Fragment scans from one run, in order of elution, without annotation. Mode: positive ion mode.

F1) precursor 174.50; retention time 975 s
59.049, 144 / 73.065, 158 / 77.036, 131 / 81.069, 138 / 102.091, 136 / 105.070, 193 / 107.047, 249 / 112.894, 163 / 133.063, 248 / 135.044, 468 / 146.078, 143 / 149.022, 568 / 155.060, 276 / 158.153, 999 / 162.111, 166 / 163.037, 353 / 170.095, 376 / 171.149, 146

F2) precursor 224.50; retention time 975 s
93.070, 257 / 133.095, 206 / 135.118, 208 / 149.023, 999 / 159.066, 362 / 165.054, 388 / 177.056, 345 / 195.139, 197 / 203.143, 197 / 205.159, 958 / 206.162, 209 / 207.166, 306 / 214.090, 271 / 214.252, 252 / 217.109, 344 / 219.175, 599 / 220.180, 470 / 222.114, 277

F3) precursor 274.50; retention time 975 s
57.070, 29 / 112.896, 22 / 121.028, 37 / 133.099, 31 / 143.085, 21 / 147.118, 28 / 149.024, 999 / 150.028, 97 / 199.148, 33 / 201.047, 34 / 205.086, 86 / 251.195, 21 / 255.212, 139 / 256.173, 25 / 256.302, 123 / 257.304, 26 / 266.171, 25 / 270.282, 41

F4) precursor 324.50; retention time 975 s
112.895, 132 / 133.101, 146 / 135.117, 114 / 173.133, 129 / 199.150, 171 / 255.210, 999 / 256.216, 193 / 277.898, 111 / 283.206, 186 / 301.218, 979 / 302.220, 229 / 302.302, 97 / 303.214, 106 / 312.327, 305 / 317.109, 133 / 317.245, 184 / 318.303, 189 / 320.299, 221

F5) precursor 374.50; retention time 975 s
115.053, 125 / 119.049, 111 / 133.066, 99 / 149.024, 251 / 157.102, 120 / 193.101, 176 / 201.047, 131 / 203.061, 98 / 257.070, 999 / 258.078, 170 / 329.172, 89 / 353.202, 226 / 355.067, 118 / 355.261, 201 / 359.156, 209 / 360.157, 98 / 365.280, 188 / 371.273, 184

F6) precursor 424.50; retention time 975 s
112.894, 128 / 257.074, 190 / 273.066, 301 / 355.142, 151 / 373.154, 310 / 377.169, 459 / 401.259, 130 / 405.235, 215 / 408.286, 219 / 409.169, 206 / 409.296, 131 / 411.149, 145 / 411.275, 122 / 415.122, 999 / 415.323, 150 / 416.129, 208 / 419.184, 219 / 420.254, 181

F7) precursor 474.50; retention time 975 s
86.096, 51 / 104.106, 314 / 124.999, 53 / 127.074, 37 / 147.067, 33 / 184.072, 999 / 185.075, 79 / 311.260, 32 / 341.016, 105 / 415.323, 45 / 445.109, 73 / 446.123, 34 / 447.121, 42 / 454.314, 32 / 464.349, 66 / 465.125, 66 / 465.348, 38 / 466.339, 34

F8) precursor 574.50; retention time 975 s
361.273, 204 / 379.280, 274 / 497.202, 177 / 521.244, 186 / 550.352, 185 / 551.261, 167 / 552.414, 234 / 556.276, 999 / 557.295, 283 / 558.280, 278 / 559.196, 399 / 560.227, 368 / 562.327, 273 / 563.326, 248 / 564.325, 169 / 565.271, 248 / 565.330, 212 / 572.391, 195

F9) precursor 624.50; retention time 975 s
221.082, 227 / 281.049, 145 / 336.684, 76 / 337.271, 78 / 355.068, 633 / 356.066, 215 / 357.065, 175 / 361.270, 86 / 532.279, 123 / 606.355, 77 / 609.394, 70 / 610.181, 999 / 611.181, 418 / 612.180, 316 / 613.185, 151 / 614.440, 72 / 616.417, 84 / 617.354, 78

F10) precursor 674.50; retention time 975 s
184.072, 273 / 336.692, 418 / 341.018, 594 / 355.066, 354 / 356.072, 405 / 429.090, 999 / 430.092, 320 / 431.086, 459 / 532.282, 635 / 534.279, 277 / 652.232, 272 / 652.332, 462 / 656.353, 307 / 658.356, 275 / 659.332, 379 / 660.450, 688 / 665.345, 397 / 668.414, 362

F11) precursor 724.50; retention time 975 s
184.074, 519 / 199.173, 65 / 399.156, 70 / 682.463, 120 / 701.365, 92 / 701.553, 83 / 702.405, 77 / 703.575, 999 / 704.500, 87 / 704.578, 486 / 705.424, 73 / 707.322, 74 / 708.407, 61 / 715.505, 90 / 716.266, 142 / 718.409, 117 / 719.406, 71 / 721.416, 185

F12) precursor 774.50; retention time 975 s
184.073, 863 / 399.150, 312 / 415.116, 319 / 532.282, 334 / 754.423, 335 / 755.431, 533 / 756.550, 419 / 757.396, 230 / 758.226, 399 / 758.569, 325 / 759.218, 451 / 760.218, 514 / 760.583, 999 / 761.243, 294 / 761.414, 229 / 762.560, 272 / 765.328, 230 / 769.432, 529

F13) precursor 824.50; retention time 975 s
184.073, 245 / 415.124, 310 / 520.288, 213 / 532.271, 425 / 534.290, 325 / 806.280, 200 / 806.563, 999 / 807.585, 558 / 808.572, 189 / 810.540, 222 / 810.588, 177 / 813.457, 444 / 814.468, 323 / 819.378, 391 / 819.551, 222 / 820.374, 279 / 820.473, 179 / 822.545, 292

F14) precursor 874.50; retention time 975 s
112.896, 293 / 532.277, 943 / 586.495, 321 / 620.435, 332 / 622.421, 454 / 674.412, 606 / 718.361, 446 / 740.320, 450 / 854.432, 339 / 854.787, 366 / 855.496, 339 / 857.358, 999 / 858.498, 437 / 860.507, 904 / 862.355, 294 / 863.398, 389 / 866.421, 828 / 867.451, 488

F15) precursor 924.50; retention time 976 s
112.894, 336 / 470.574, 335 / 532.281, 575 / 600.447, 327 / 690.367, 336 / 694.357, 353 / 696.365, 497 / 708.325, 357 / 768.313, 354 / 901.334, 360 / 904.513, 361 / 904.616, 361 / 907.430, 425 / 910.463, 567 / 914.285, 403 / 918.324, 323 / 919.375, 530 / 922.003, 999

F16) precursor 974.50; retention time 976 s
532.283, 999 / 694.382, 331 / 708.366, 332 / 768.323, 482 / 844.246, 345 / 864.243, 367 / 900.208, 461 / 950.954, 556 / 951.206, 342 / 956.628, 300 / 958.150, 300 / 959.467, 344 / 960.169, 325 / 962.217, 367 / 965.526, 477 / 969.051, 777 / 970.166, 561 / 972.172, 476

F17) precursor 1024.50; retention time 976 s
416.222, 680 / 532.282, 971 / 854.349, 712 / 1001.976, 771 / 1002.609, 881 / 1004.194, 834 / 1006.518, 667 / 1006.836, 773 / 1008.531, 994 / 1011.271, 556 / 1011.560, 775 / 1016.330, 665 / 1016.463, 614 / 1018.376, 999 / 1018.570, 666 / 1018.850, 888 / 1020.451, 556 / 1022.653, 779

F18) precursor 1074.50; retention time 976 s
532.280, 691 / 534.298, 392 / 836.426, 372 / 978.141, 787 / 994.102, 742 / 1055.316, 525 / 1055.685, 368 / 1056.386, 474 / 1056.694, 395 / 1059.349, 366 / 1060.903, 396 / 1061.532, 999 / 1062.072, 471 / 1062.218, 316 / 1064.055, 315 / 1066.342, 315 / 1067.482, 368 / 1068.832, 342

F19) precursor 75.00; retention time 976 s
53.001, 124 / 53.040, 53 / 53.999, 27 / 56.048, 37 / 58.042, 28 / 59.049, 999 / 60.043, 61 / 61.027, 76 / 61.038, 66 / 65.039, 29 / 67.053, 30 / 69.044, 263 / 70.043, 40 / 70.065, 41 / 72.041, 20 / 72.079, 20 / 73.064, 36

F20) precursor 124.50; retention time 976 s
58.064, 459 / 59.048, 278 / 59.071, 191 / 65.039, 97 / 69.068, 49 / 72.081, 96 / 73.063, 145 / 80.051, 71 / 91.055, 81 / 107.076, 55 / 108.079, 67 / 114.090, 91 / 115.054, 60 / 118.085, 999 / 119.089, 93 / 121.027, 134 / 121.098, 49 / 122.091, 56

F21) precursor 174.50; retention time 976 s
73.065, 205 / 105.070, 325 / 107.049, 321 / 130.066, 240 / 131.086, 258 / 133.068, 496 / 135.046, 688 / 135.102, 510 / 149.025, 999 / 150.030, 268 / 152.141, 330 / 158.156, 977 / 159.075, 204 / 159.157, 223 / 161.102, 394 / 162.116, 287 / 163.040, 595 / 163.135, 305

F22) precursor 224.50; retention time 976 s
77.039, 300 / 91.055, 300 / 93.070, 265 / 140.999, 223 / 149.024, 999 / 159.069, 292 / 163.043, 203 / 165.056, 371 / 173.079, 242 / 205.161, 892 / 206.161, 213 / 207.167, 358 / 209.157, 204 / 214.256, 228 / 217.116, 277 / 219.177, 519 / 220.183, 343 / 222.117, 490

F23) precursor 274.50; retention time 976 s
57.070, 45 / 119.089, 26 / 121.029, 43 / 147.115, 24 / 149.024, 999 / 150.029, 117 / 173.133, 22 / 201.047, 38 / 205.087, 76 / 212.158, 23 / 227.188, 31 / 239.150, 22 / 255.212, 185 / 256.121, 22 / 256.301, 127 / 257.302, 36 / 267.131, 27 / 269.213, 23

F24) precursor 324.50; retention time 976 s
112.894, 139 / 114.892, 136 / 135.116, 186 / 147.118, 141 / 173.131, 137 / 199.154, 239 / 255.209, 769 / 256.209, 248 / 277.893, 165 / 279.887, 155 / 301.215, 999 / 302.217, 190 / 302.300, 182 / 312.323, 344 / 314.338, 143 / 317.114, 127 / 318.298, 183 / 320.292, 241

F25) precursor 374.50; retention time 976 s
112.895, 132 / 135.114, 100 / 149.021, 286 / 157.101, 105 / 193.102, 289 / 199.922, 128 / 201.044, 163 / 257.072, 999 / 258.076, 193 / 327.238, 117 / 329.175, 115 / 353.209, 197 / 355.102, 108 / 359.155, 297 / 360.155, 101 / 365.274, 129 / 366.285, 115 / 371.273, 256

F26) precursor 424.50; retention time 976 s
257.073, 172 / 267.122, 168 / 273.066, 203 / 295.105, 185 / 355.264, 307 / 373.157, 426 / 373.269, 188 / 377.167, 370 / 404.299, 181 / 408.307, 334 / 409.166, 370 / 409.315, 304 / 413.273, 310 / 415.125, 999 / 415.325, 235 / 416.123, 306 / 419.186, 184 / 420.302, 174

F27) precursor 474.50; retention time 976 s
86.097, 52 / 104.108, 281 / 112.897, 42 / 125.001, 54 / 127.076, 40 / 147.066, 38 / 184.074, 999 / 185.077, 90 / 221.085, 41 / 311.260, 56 / 341.018, 77 / 429.089, 54 / 445.124, 78 / 446.127, 38 / 454.325, 63 / 464.363, 63 / 465.123, 76 / 465.346, 65

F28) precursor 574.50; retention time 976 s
361.277, 233 / 379.282, 402 / 497.207, 370 / 518.317, 321 / 532.277, 237 / 550.318, 239 / 555.380, 233 / 556.277, 999 / 557.285, 514 / 558.302, 308 / 559.206, 674 / 559.319, 317 / 560.232, 337 / 562.335, 515 / 563.330, 506 / 565.305, 300 / 568.267, 263 / 572.408, 228

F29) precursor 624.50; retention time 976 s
221.083, 149 / 281.052, 133 / 355.068, 646 / 356.069, 290 / 357.069, 130 / 361.278, 115 / 369.118, 106 / 532.277, 116 / 536.304, 110 / 603.284, 111 / 607.353, 96 / 610.182, 999 / 611.181, 680 / 612.174, 455 / 613.182, 203 / 614.191, 149 / 616.427, 103 / 617.392, 112

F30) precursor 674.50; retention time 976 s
112.897, 362 / 341.018, 504 / 355.067, 513 / 429.084, 999 / 430.089, 423 / 431.081, 381 / 532.265, 392 / 537.326, 426 / 643.413, 413 / 651.335, 379 / 653.338, 589 / 654.355, 399 / 657.326, 450 / 659.253, 453 / 660.428, 453 / 660.463, 909 / 664.197, 348 / 664.409, 594

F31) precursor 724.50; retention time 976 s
184.075, 739 / 399.155, 72 / 532.281, 77 / 682.465, 94 / 683.492, 81 / 701.374, 113 / 702.247, 82 / 702.339, 95 / 703.574, 999 / 704.485, 72 / 704.579, 388 / 705.596, 226 / 709.431, 93 / 711.405, 96 / 715.456, 110 / 717.342, 82 / 718.567, 83 / 721.444, 96

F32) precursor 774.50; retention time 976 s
184.075, 999 / 415.120, 307 / 503.105, 219 / 753.398, 241 / 754.429, 366 / 756.561, 268 / 758.232, 464 / 759.234, 612 / 759.542, 231 / 760.221, 342 / 760.583, 976 / 761.234, 317 / 761.599, 584 / 762.416, 219 / 762.554, 354 / 768.518, 233 / 769.350, 220 / 769.445, 542

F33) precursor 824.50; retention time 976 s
184.073, 433 / 532.273, 360 / 536.310, 267 / 802.332, 256 / 803.347, 254 / 806.460, 254 / 806.567, 999 / 807.573, 627 / 808.571, 586 / 810.021, 255 / 810.644, 272 / 811.464, 300 / 813.462, 400 / 815.057, 313 / 815.374, 287 / 818.503, 417 / 819.384, 760 / 822.642, 257

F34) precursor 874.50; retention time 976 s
112.895, 532 / 486.543, 449 / 532.274, 690 / 533.295, 540 / 604.461, 421 / 606.466, 417 / 662.445, 490 / 682.393, 444 / 690.460, 500 / 700.785, 504 / 850.555, 495 / 854.233, 436 / 855.579, 495 / 857.359, 999 / 858.359, 529 / 858.455, 559 / 860.515, 811 / 868.578, 437

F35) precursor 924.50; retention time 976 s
470.574, 912 / 532.281, 972 / 533.289, 725 / 676.410, 823 / 678.420, 653 / 692.375, 657 / 754.344, 900 / 768.322, 803 / 808.299, 860 / 824.230, 901 / 900.417, 706 / 903.449, 629 / 912.391, 632 / 917.304, 999 / 919.343, 793 / 919.445, 635 / 922.049, 639 / 922.424, 715

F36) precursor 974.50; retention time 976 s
416.219, 356 / 532.288, 999 / 676.405, 414 / 678.379, 392 / 702.337, 359 / 914.174, 639 / 916.207, 459 / 934.209, 368 / 956.584, 373 / 957.156, 606 / 957.521, 466 / 959.517, 513 / 960.169, 587 / 960.672, 373 / 961.201, 353 / 964.155, 353 / 967.915, 401 / 968.477, 422

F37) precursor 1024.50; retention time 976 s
416.210, 420 / 532.287, 783 / 534.294, 643 / 678.424, 563 / 702.330, 446 / 844.249, 489 / 958.148, 372 / 960.195, 372 / 1002.141, 989 / 1002.355, 609 / 1004.116, 346 / 1004.999, 686 / 1010.478, 959 / 1011.650, 462 / 1013.600, 463 / 1013.915, 459 / 1015.363, 811 / 1018.569, 999

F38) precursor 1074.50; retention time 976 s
416.213, 897 / 532.282, 982 / 534.283, 538 / 940.166, 713 / 1053.271, 849 / 1053.517, 999 / 1056.768, 572 / 1057.527, 616 / 1058.682, 757 / 1060.311, 857 / 1062.071, 569 / 1062.642, 569 / 1063.018, 574 / 1067.398, 665 / 1068.556, 950 / 1070.057, 666 / 1070.544, 766 / 1071.592, 719

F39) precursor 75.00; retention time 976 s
51.020, 51 / 53.003, 90 / 55.021, 23 / 55.054, 43 / 56.051, 42 / 58.029, 62 / 58.067, 43 / 59.050, 999 / 60.049, 60 / 60.081, 95 / 61.033, 80 / 61.041, 28 / 63.997, 32 / 65.041, 62 / 69.045, 149 / 70.067, 137 / 72.045, 39 / 72.082, 43

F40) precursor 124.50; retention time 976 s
55.054, 46 / 58.064, 450 / 59.049, 281 / 59.071, 210 / 65.037, 152 / 72.080, 75 / 73.064, 132 / 83.084, 43 / 106.069, 46 / 108.075, 52 / 109.090, 84 / 114.089, 97 / 118.085, 999 / 119.087, 79 / 120.082, 81 / 121.028, 144 / 121.082, 65 / 122.098, 81

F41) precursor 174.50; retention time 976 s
57.072, 187 / 77.039, 225 / 91.054, 280 / 98.969, 214 / 105.072, 222 / 107.055, 281 / 133.067, 214 / 135.046, 686 / 141.071, 257 / 143.075, 195 / 148.104, 187 / 149.024, 824 / 156.090, 192 / 158.100, 303 / 158.155, 999 / 162.115, 275 / 163.039, 278 / 170.091, 273

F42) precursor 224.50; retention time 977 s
77.040, 205 / 93.071, 317 / 141.005, 220 / 145.099, 218 / 149.025, 999 / 159.067, 431 / 165.058, 465 / 203.062, 279 / 203.146, 220 / 205.160, 865 / 206.162, 256 / 207.166, 315 / 209.156, 189 / 214.253, 250 / 217.108, 534 / 219.174, 572 / 220.182, 330 / 222.115, 276

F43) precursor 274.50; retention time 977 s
57.069, 33 / 112.894, 23 / 121.028, 39 / 133.103, 33 / 149.023, 999 / 150.026, 100 / 197.127, 29 / 199.150, 29 / 201.048, 31 / 205.085, 56 / 255.213, 109 / 256.299, 111 / 257.105, 21 / 257.302, 32 / 265.178, 20 / 270.280, 53

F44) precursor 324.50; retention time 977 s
112.895, 138 / 133.098, 219 / 147.115, 145 / 173.129, 165 / 197.927, 191 / 199.150, 165 / 255.210, 954 / 256.211, 177 / 277.893, 184 / 279.890, 175 / 283.203, 186 / 301.215, 999 / 302.220, 275 / 302.302, 122 / 307.240, 118 / 312.327, 409 / 314.338, 161 / 320.296, 115

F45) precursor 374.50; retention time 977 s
133.063, 107 / 149.023, 244 / 157.101, 108 / 193.102, 143 / 201.047, 144 / 234.189, 106 / 257.074, 999 / 258.076, 188 / 329.173, 123 / 351.191, 110 / 353.209, 263 / 354.217, 93 / 357.186, 94 / 359.155, 257 / 360.154, 120 / 365.280, 130 / 371.274, 232 / 372.277, 96

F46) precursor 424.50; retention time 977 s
112.897, 241 / 195.126, 170 / 257.075, 207 / 267.126, 226 / 273.070, 202 / 355.268, 360 / 373.162, 277 / 377.168, 386 / 397.312, 177 / 408.293, 275 / 409.165, 353 / 409.296, 164 / 413.261, 160 / 415.124, 999 / 415.326, 195 / 416.132, 307 / 419.187, 231 / 420.233, 186

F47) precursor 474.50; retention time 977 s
86.098, 37 / 104.108, 289 / 125.002, 49 / 127.075, 34 / 184.074, 999 / 185.078, 93 / 341.020, 88 / 342.021, 44 / 369.124, 35 / 415.321, 46 / 429.088, 68 / 445.119, 78 / 446.121, 34 / 454.330, 52 / 464.354, 95 / 465.120, 72 / 467.239, 46 / 468.348, 34

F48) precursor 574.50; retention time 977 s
379.286, 440 / 494.326, 215 / 497.209, 282 / 553.289, 212 / 555.228, 205 / 555.307, 184 / 556.272, 999 / 557.095, 235 / 557.291, 199 / 558.295, 255 / 559.207, 542 / 559.316, 214 / 560.237, 263 / 562.328, 479 / 563.341, 256 / 564.320, 207 / 569.251, 374 / 572.372, 208

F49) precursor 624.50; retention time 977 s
147.065, 101 / 221.085, 195 / 266.999, 100 / 281.050, 132 / 355.070, 710 / 356.073, 217 / 357.073, 184 / 532.285, 188 / 533.271, 115 / 556.298, 185 / 604.328, 133 / 604.417, 116 / 610.185, 999 / 611.190, 580 / 612.191, 525 / 613.190, 167 / 616.435, 188 / 622.200, 99

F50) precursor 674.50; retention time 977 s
184.074, 225 / 341.019, 426 / 355.073, 313 / 429.085, 999 / 430.083, 344 / 532.277, 596 / 643.432, 385 / 652.322, 257 / 653.398, 354 / 657.353, 650 / 659.257, 509 / 660.450, 497 / 661.434, 283 / 662.347, 236 / 663.431, 320 / 666.391, 236 / 668.295, 333 / 670.335, 383

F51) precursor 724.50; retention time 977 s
184.075, 588 / 185.076, 49 / 415.130, 77 / 532.279, 87 / 682.454, 77 / 701.560, 69 / 703.315, 57 / 703.580, 999 / 704.312, 57 / 704.499, 154 / 704.583, 361 / 705.483, 60 / 705.587, 135 / 706.420, 69 / 707.423, 44 / 708.427, 57 / 710.508, 44 / 712.431, 50

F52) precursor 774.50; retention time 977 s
184.073, 999 / 399.152, 359 / 415.125, 325 / 532.283, 480 / 754.424, 561 / 755.407, 302 / 756.571, 337 / 758.229, 461 / 758.559, 383 / 759.216, 394 / 759.537, 303 / 760.239, 370 / 760.591, 845 / 761.587, 563 / 763.465, 403 / 767.428, 326 / 769.431, 375 / 772.572, 293

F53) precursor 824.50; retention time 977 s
184.073, 535 / 449.136, 199 / 465.111, 314 / 516.292, 233 / 532.280, 326 / 534.289, 236 / 802.418, 241 / 806.569, 999 / 807.573, 573 / 809.334, 218 / 810.592, 220 / 811.616, 290 / 817.437, 194 / 819.375, 354 / 820.403, 195 / 820.511, 342 / 821.382, 465 / 822.395, 195

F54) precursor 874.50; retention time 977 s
520.300, 426 / 532.289, 869 / 546.524, 420 / 660.415, 417 / 662.431, 637 / 702.386, 405 / 836.544, 442 / 854.505, 501 / 856.257, 348 / 857.341, 999 / 857.471, 596 / 858.384, 502 / 864.441, 449 / 867.417, 450 / 870.393, 400 / 871.461, 629 / 871.940, 351 / 872.566, 351

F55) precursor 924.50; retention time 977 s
532.278, 999 / 536.322, 478 / 680.418, 448 / 690.393, 589 / 692.372, 659 / 750.345, 566 / 766.301, 572 / 796.361, 484 / 904.353, 464 / 905.375, 442 / 906.504, 620 / 908.268, 571 / 910.598, 621 / 914.105, 467 / 915.386, 911 / 917.330, 916 / 918.355, 550 / 922.032, 498

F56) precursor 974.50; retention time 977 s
532.283, 545 / 533.298, 523 / 560.495, 420 / 634.433, 372 / 692.390, 594 / 696.392, 413 / 702.341, 390 / 754.325, 406 / 846.236, 398 / 951.458, 999 / 953.485, 543 / 956.544, 543 / 957.635, 548 / 958.158, 366 / 964.483, 364 / 965.527, 886 / 967.569, 459 / 972.137, 673

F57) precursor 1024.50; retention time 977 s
112.894, 472 / 532.286, 814 / 946.177, 482 / 960.160, 401 / 964.155, 723 / 1001.055, 573 / 1002.387, 619 / 1004.113, 574 / 1006.104, 745 / 1008.140, 537 / 1008.436, 788 / 1011.587, 659 / 1013.348, 577 / 1015.483, 996 / 1017.502, 999 / 1019.485, 827 / 1021.881, 664 / 1022.394, 497

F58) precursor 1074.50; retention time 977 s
343.077, 381 / 416.211, 631 / 532.277, 999 / 702.356, 490 / 978.133, 482 / 1051.507, 700 / 1052.503, 602 / 1054.095, 766 / 1054.372, 664 / 1058.420, 599 / 1061.280, 333 / 1062.568, 402 / 1063.402, 403 / 1064.155, 534 / 1064.317, 534 / 1066.319, 468 / 1069.032, 506 / 1072.322, 335

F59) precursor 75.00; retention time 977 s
51.027, 21 / 53.001, 107 / 53.037, 39 / 55.055, 22 / 58.065, 60 / 59.048, 999 / 60.053, 104 / 60.079, 60 / 61.032, 225 / 65.038, 59 / 68.047, 32 / 69.042, 178 / 70.063, 24 / 72.081, 62 / 73.062, 25

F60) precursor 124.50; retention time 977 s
55.053, 83 / 58.064, 770 / 59.049, 332 / 59.071, 221 / 61.033, 76 / 65.038, 174 / 70.063, 71 / 72.080, 154 / 73.064, 122 / 91.051, 101 / 93.057, 85 / 107.069, 72 / 109.009, 117 / 114.089, 90 / 118.085, 999 / 120.078, 69 / 121.029, 110 / 122.095, 84

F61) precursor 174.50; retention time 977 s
77.038, 186 / 91.056, 172 / 105.070, 185 / 107.049, 212 / 107.084, 166 / 121.028, 171 / 133.068, 213 / 135.045, 481 / 135.106, 186 / 149.024, 795 / 150.031, 263 / 151.114, 214 / 156.040, 183 / 157.096, 219 / 158.155, 999 / 162.121, 340 / 163.041, 498 / 170.100, 203

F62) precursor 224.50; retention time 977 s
77.037, 170 / 91.052, 212 / 93.069, 182 / 105.067, 163 / 112.894, 169 / 129.068, 206 / 141.000, 166 / 149.023, 999 / 158.027, 176 / 159.067, 237 / 163.038, 187 / 165.056, 342 / 205.157, 750 / 214.253, 158 / 217.113, 300 / 219.175, 406 / 220.180, 331 / 222.113, 195

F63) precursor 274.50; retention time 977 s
57.068, 32 / 121.028, 26 / 133.101, 34 / 149.022, 999 / 150.025, 122 / 165.088, 23 / 199.147, 25 / 201.046, 39 / 205.085, 70 / 240.098, 22 / 251.192, 31 / 252.160, 24 / 255.210, 126 / 256.298, 132 / 259.206, 26 / 266.159, 26 / 268.227, 22 / 270.281, 42

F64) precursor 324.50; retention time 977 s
112.894, 180 / 133.099, 139 / 197.929, 175 / 199.150, 161 / 255.209, 843 / 256.212, 203 / 277.893, 184 / 279.890, 163 / 283.200, 156 / 301.214, 999 / 302.217, 195 / 302.299, 195 / 304.295, 152 / 307.248, 156 / 312.323, 407 / 314.339, 154 / 318.299, 233 / 320.292, 162

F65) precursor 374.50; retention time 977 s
112.896, 112 / 115.057, 133 / 135.115, 90 / 149.024, 241 / 157.101, 128 / 193.102, 227 / 201.050, 125 / 219.060, 92 / 234.184, 91 / 257.075, 999 / 258.080, 153 / 353.210, 202 / 355.077, 109 / 359.157, 253 / 365.282, 97 / 370.300, 116 / 371.274, 388 / 372.279, 95

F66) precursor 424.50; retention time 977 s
112.895, 283 / 257.080, 256 / 273.074, 354 / 341.020, 221 / 355.268, 266 / 373.159, 462 / 377.165, 486 / 399.256, 245 / 401.215, 275 / 403.198, 262 / 404.247, 248 / 408.292, 389 / 409.164, 520 / 409.267, 322 / 415.125, 999 / 415.322, 228 / 416.127, 647 / 420.249, 408

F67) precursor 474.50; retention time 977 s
104.106, 295 / 112.894, 38 / 125.001, 47 / 184.074, 999 / 185.077, 107 / 306.280, 43 / 311.259, 45 / 341.018, 102 / 415.320, 85 / 429.090, 54 / 445.122, 122 / 446.124, 56 / 446.353, 41 / 454.314, 39 / 464.361, 46 / 465.122, 76 / 465.339, 56 / 466.334, 44

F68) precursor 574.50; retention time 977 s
361.272, 180 / 379.286, 317 / 494.329, 238 / 550.379, 191 / 551.328, 185 / 556.277, 999 / 557.289, 222 / 558.290, 179 / 559.204, 466 / 559.294, 254 / 560.202, 367 / 561.293, 174 / 562.322, 180 / 563.319, 362 / 567.288, 182 / 569.283, 206 / 570.299, 225 / 572.341, 232

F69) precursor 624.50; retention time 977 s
221.089, 199 / 222.087, 96 / 266.998, 125 / 281.055, 199 / 343.076, 93 / 355.073, 756 / 356.073, 272 / 357.070, 196 / 532.284, 206 / 556.305, 211 / 604.317, 140 / 610.182, 999 / 611.186, 439 / 611.308, 121 / 611.382, 91 / 612.183, 432 / 613.177, 173 / 622.343, 167

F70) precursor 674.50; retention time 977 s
221.090, 422 / 341.017, 812 / 343.025, 478 / 355.073, 860 / 429.084, 999 / 430.094, 751 / 532.285, 713 / 643.417, 633 / 651.330, 439 / 652.154, 436 / 653.294, 832 / 654.467, 528 / 660.293, 925 / 660.462, 771 / 661.448, 884 / 663.323, 442 / 664.387, 420 / 671.248, 531

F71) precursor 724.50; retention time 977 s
184.073, 619 / 532.282, 79 / 682.455, 114 / 701.340, 105 / 702.377, 103 / 703.440, 114 / 703.574, 999 / 704.484, 104 / 704.576, 380 / 705.580, 106 / 709.469, 69 / 712.349, 116 / 714.424, 66 / 716.253, 76 / 716.367, 75 / 717.212, 110 / 718.394, 72 / 720.393, 75

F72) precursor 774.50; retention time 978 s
184.073, 778 / 415.128, 248 / 532.270, 341 / 754.415, 573 / 755.440, 309 / 756.566, 319 / 758.232, 522 / 759.228, 558 / 759.564, 240 / 760.223, 514 / 760.582, 999 / 761.222, 374 / 761.593, 434 / 762.416, 231 / 762.559, 266 / 763.404, 251 / 768.575, 242 / 769.430, 383

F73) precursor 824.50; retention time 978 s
184.072, 451 / 415.130, 388 / 465.122, 345 / 532.270, 711 / 802.432, 488 / 803.291, 558 / 803.598, 472 / 804.608, 382 / 806.418, 578 / 806.575, 999 / 807.581, 876 / 808.568, 576 / 809.488, 525 / 809.967, 348 / 811.578, 525 / 812.531, 350 / 814.419, 335 / 822.392, 774

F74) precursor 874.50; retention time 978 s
532.280, 430 / 533.276, 692 / 622.840, 461 / 678.405, 535 / 851.555, 480 / 857.351, 999 / 857.524, 695 / 858.379, 910 / 861.371, 723 / 861.553, 758 / 864.556, 548 / 865.516, 483 / 867.459, 457 / 867.666, 544 / 868.415, 458 / 871.519, 579 / 872.459, 521 / 872.614, 428

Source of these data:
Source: Homo sapiens
Mass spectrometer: TripleTOF 5600+
Study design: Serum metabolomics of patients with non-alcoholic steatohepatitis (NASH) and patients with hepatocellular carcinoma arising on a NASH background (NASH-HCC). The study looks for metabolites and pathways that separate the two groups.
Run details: clinical group: NASH without carcinoma; method: SWATH positive mode; material: serum
Data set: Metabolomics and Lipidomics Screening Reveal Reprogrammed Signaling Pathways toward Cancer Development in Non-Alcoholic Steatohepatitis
